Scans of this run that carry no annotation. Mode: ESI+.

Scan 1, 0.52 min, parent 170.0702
strong (>30%): 170.0698
medium (5-30%): 163.0316 153.0997 151.0766 148.0556 122.0431 117.9638 113.0362 101.0283

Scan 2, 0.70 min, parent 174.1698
strong (>30%): 156.1372 86.0978
medium (5-30%): 172.1822 157.1398 122.0224 116.0692 110.0977 90.8960 88.9914 84.9388

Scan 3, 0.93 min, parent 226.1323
strong (>30%): 209.1002 163.0965 87.0459
medium (5-30%): 210.1016 191.0864 181.1416 164.9642 103.0381 89.0610 77.0619

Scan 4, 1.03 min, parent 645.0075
strong (>30%): 645.0016 572.8361 533.9052 520.7349 493.8576 438.4572 404.9713 360.0941 231.0540 162.9197

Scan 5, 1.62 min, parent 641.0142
strong (>30%): 570.8565 550.7666 521.9832 500.0648 488.0928 472.8634 441.3076 387.0451 359.1119 319.9325

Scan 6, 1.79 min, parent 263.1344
strong (>30%): 261.1304
medium (5-30%): 263.1342
weak (<5%): 252.9226 223.9618 214.9522 195.0208 160.0387 134.1060 131.0204 118.9626

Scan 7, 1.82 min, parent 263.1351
strong (>30%): 261.1312
medium (5-30%): 263.1346
weak (<5%): 247.0477 230.0727 187.0886 166.0056 118.9759

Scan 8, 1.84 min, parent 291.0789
strong (>30%): 291.0772 289.0876
medium (5-30%): 289.0512 256.0119 252.1085 232.0852 231.0825 221.0729 177.0452 167.0819

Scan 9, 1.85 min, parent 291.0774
strong (>30%): 291.0813 289.0889
medium (5-30%): 289.2106 265.0961 249.0584 239.0729 231.0897 207.0564 159.0298
weak (<5%): 239.0280

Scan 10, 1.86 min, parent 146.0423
strong (>30%): 146.0411 126.0457
medium (5-30%): 133.0355 128.9509 122.0234 119.0205 116.0269 113.0231 109.0624 82.0145

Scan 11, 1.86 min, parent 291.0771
strong (>30%): 291.0757 289.0888
medium (5-30%): 289.3205 265.0937 233.1814 221.0703 218.1224 207.0591 206.8673 133.0190

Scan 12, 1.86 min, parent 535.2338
strong (>30%): 297.0892
medium (5-30%): 439.1438 424.0405 422.0331 409.2863 298.1025 271.1016 262.0090 261.1241 214.0605

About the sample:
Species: Homo sapiens
Instrument: maXis
Preparation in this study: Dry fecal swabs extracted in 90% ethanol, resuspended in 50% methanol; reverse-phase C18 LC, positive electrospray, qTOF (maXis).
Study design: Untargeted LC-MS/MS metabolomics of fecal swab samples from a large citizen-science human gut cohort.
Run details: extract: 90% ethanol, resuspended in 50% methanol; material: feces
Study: AmericanGut3K dataset
